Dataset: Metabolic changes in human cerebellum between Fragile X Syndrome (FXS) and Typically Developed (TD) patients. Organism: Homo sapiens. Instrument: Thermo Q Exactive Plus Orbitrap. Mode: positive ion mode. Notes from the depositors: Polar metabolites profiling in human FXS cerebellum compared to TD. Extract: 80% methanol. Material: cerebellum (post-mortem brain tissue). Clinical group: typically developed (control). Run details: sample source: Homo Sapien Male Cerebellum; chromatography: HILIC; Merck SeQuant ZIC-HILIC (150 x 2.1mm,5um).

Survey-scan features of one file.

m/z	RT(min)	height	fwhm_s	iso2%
766.545	10.53	1.2e5	10	-
623.195	10.53	4.5e4	15	-
204.147	10.53	3.4e4	13	-
234.939	10.53	2.6e4	45	-
766.931	10.56	1.1e5	19	-
830.590	10.56	9.4e4	22	-
664.606	10.56	8.9e4	13	-
830.757	10.56	6.2e4	45	-
97.040	10.56	2.9e4	29	-
198.185	10.56	2.5e4	12	-
195.138	10.56	2.5e4	54	-
129.066	10.56	2.5e4	60	-
171.100	10.56	2.3e4	7	-
244.191	10.58	3.4e4	123	-
202.144	10.58	3.1e4	51	-
124.059	10.58	2.5e4	32	-
766.776	10.61	1.4e5	26	-
242.642	10.61	7.9e4	16	-
78.956	10.61	2.7e4	20	-
532.439	10.61	2.5e4	15	-
262.970	10.61	2.5e4	16	-
144.066	10.61	2.5e4	9	-
154.123	10.61	2.2e4	20	-
164.930	10.63	7.7e4	34	-
258.939	10.63	6.5e4	67	-
125.082	10.63	2.5e4	34	-
171.157	10.63	2.5e4	32	-
153.102	10.63	2.1e4	13	-
261.037	10.66	1.8e5	10	-
712.078	10.66	1.0e5	25	-
283.019	10.66	4.8e4	10	-
307.150	10.66	4.4e4	7	-
124.041	10.66	4.2e4	80	-
262.092	10.68	1.3e5	9	-
712.365	10.68	1.0e5	25	-
306.095	10.68	4.2e4	7	-
216.878	10.68	3.7e4	60	-
305.001	10.68	3.6e4	7	-
81.070	10.68	2.7e4	26	-
182.190	10.68	2.7e4	10	-
212.128	10.68	2.1e4	9	-
134.045	10.68	2.0e4	7	-
766.467	10.71	5.0e4	31	-
260.934	10.71	2.8e4	19	-
685.203	10.71	2.6e4	59	-
156.158	10.71	2.2e4	9	-
240.988	10.71	2.2e4	15	-
211.169	10.71	2.2e4	20	-
767.007	10.73	7.3e4	7	-
664.540	10.73	7.1e4	10	-
712.292	10.73	6.1e4	26	-
664.673	10.73	5.1e4	25	-
171.142	10.73	2.8e4	10	-
244.227	10.73	2.4e4	10	-
126.103	10.73	2.4e4	18	-
124.076	10.73	2.2e4	10	-
89.073	10.73	2.2e4	9	-
140.996	10.73	2.1e4	7	-
123.080	10.73	2.0e4	18	-
184.170	10.73	2.0e4	16	-
712.150	10.75	1.0e5	21	-
830.422	10.75	7.7e4	9	-
124.087	10.75	4.0e4	18	-
147.055	10.75	2.9e4	69	-
169.097	10.75	2.7e4	16	-
712.221	10.78	1.0e5	19	-
90.055	10.78	2.6e4	21	-
184.889	10.78	2.0e4	18	-
712.007	10.80	1.8e5	7	-
766.623	10.80	1.2e5	9	-
711.863	10.80	6.6e4	21	-
767.083	10.80	6.1e4	15	-
711.792	10.80	5.5e4	16	-
133.101	10.80	2.8e4	50	-
258.170	10.83	2.4e4	25	-
489.361	10.85	3.0e4	32	-
152.107	10.85	3.0e4	63	-
226.180	10.85	1.9e4	9	-
124.087	10.88	4.2e4	6	-
91.095	10.88	3.4e4	69	-
94.066	10.88	3.0e4	22	-
117.066	10.88	2.7e4	60	-
830.506	10.90	1.1e5	13	-
711.936	10.90	8.6e4	19	-
153.091	10.90	3.9e4	92	-
137.025	10.90	2.8e4	51	-
122.077	10.90	2.5e4	22	-
139.087	10.90	2.3e4	21	-
709.790	10.92	8.4e4	15	-
160.901	10.92	3.1e4	23	-
82.014	10.92	2.2e4	13	-
277.103	10.95	6.4e4	12	-
168.102	10.95	2.7e4	35	-
138.091	10.95	2.4e4	25	-
198.185	10.95	2.1e4	18	-
120.102	10.95	2.0e4	16	-
710.220	10.97	4.9e4	10	-
710.362	10.97	4.9e4	9	-
709.933	10.97	4.8e4	34	-
760.220	10.97	2.6e4	7	-
